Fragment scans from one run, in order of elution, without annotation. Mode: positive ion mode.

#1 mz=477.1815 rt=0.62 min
mz	RelativeIntensity
129.1024	100
218.0689	88
236.0827	80
258.0722	999
259.0751	134
260.0746	77
276.0739	611
277.0774	141
294.0857	153
459.1625	66
477.1762	195

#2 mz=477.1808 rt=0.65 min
mz	RelativeIntensity
128.0014	40
129.1039	72
137.0478	46
146.0130	50
200.0610	57
218.0742	80
236.0799	44
242.1004	55
243.1071	47
258.0726	999
259.0770	112
276.0749	677
277.0761	62
294.0864	155
429.1605	52
477.1803	185

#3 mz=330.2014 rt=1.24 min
mz	RelativeIntensity
70.0665	57
72.0815	40
105.0336	252
110.0720	60
129.1021	75
149.0596	999
150.0639	73
169.0949	47
217.1192	174
229.1546	145

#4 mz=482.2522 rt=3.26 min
mz	RelativeIntensity
84.0794	358
86.0946	264
101.0693	158
102.0533	173
110.0697	302
129.0995	999
133.0590	209
141.0629	274
141.0991	188
159.0748	300
169.0957	151
169.1303	167
175.1153	242
186.1211	423
187.0689	255
197.1249	309
225.1270	161
244.0890	186

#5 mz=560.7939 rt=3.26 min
mz	RelativeIntensity
70.0639	239
102.0524	233
110.0696	999
129.1004	696
141.1000	261
169.0937	236
183.1467	431
199.1048	402
209.0920	377
211.1400	315
227.0986	371
231.0946	232
235.1152	525
237.1303	256
267.1081	250
504.2516	312
513.3405	312
554.2471	388

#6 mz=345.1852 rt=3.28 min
mz	RelativeIntensity
70.0639	379
84.0790	196
86.0945	406
110.0680	999
129.0985	368
162.0979	243
164.1143	132
166.0559	389
176.1140	227
183.1440	426
207.1186	432
209.1342	471
226.1145	122
235.1128	939
236.1158	128
237.1262	152
330.6849	122
336.1585	113

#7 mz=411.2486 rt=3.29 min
mz	RelativeIntensity
70.0634	85
116.0672	161
129.0987	47
169.1286	983
170.1326	102
197.1229	999
198.1266	119
215.1335	88
296.1891	134
312.1826	101
411.2490	49

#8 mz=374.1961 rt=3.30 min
mz	RelativeIntensity
70.0634	88
84.0788	104
86.0921	55
110.0668	152
120.0780	62
129.0972	306
159.0848	48
169.0927	40
172.0821	135
173.1295	45
200.0765	72
216.0701	112
243.0805	999
244.0780	82

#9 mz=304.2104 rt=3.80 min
mz	RelativeIntensity
85.0276	999
86.0341	71
103.0383	59
129.1011	49
144.1006	237
145.0471	137
227.1319	67
304.2087	410

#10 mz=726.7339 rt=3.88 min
mz	RelativeIntensity
70.0661	190
129.1013	507
136.0746	300
147.1120	221
183.1479	649
211.1427	372
235.1183	379
260.1962	299
292.1265	207
330.6938	186
387.2339	175
401.2332	187
454.2627	347
459.2734	249
567.3472	661
568.3489	293
630.8303	206
726.7341	999

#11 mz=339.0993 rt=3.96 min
mz	RelativeIntensity
100.0212	426
120.0799	999
121.0832	60
144.0793	43
146.0258	291
166.0856	229
172.0745	92
206.0627	413
207.0675	60
247.0886	375
248.0915	51
293.0940	371
294.0969	45

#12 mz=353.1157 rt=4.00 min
mz	RelativeIntensity
97.0104	45
114.0363	157
120.0798	404
142.0311	999
143.0336	61
144.0277	53
160.0417	225
166.0863	116
170.0243	86
206.0627	114
250.1090	50

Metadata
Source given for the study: food metagenome
Instrument: maXis
Preparation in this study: Standard ethanol extraction; C18 reversed-phase UHPLC; Bruker maXis Impact Q-TOF, positive polarity data-dependent MS/MS.
Treatment: raw
Method: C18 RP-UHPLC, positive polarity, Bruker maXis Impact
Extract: ethanol
Material: duck (breast) raw
Study: GFOP - Food - Plate5 meat
Keywords: Global FoodOmics, food, metabolome, meat, raw, microbiome
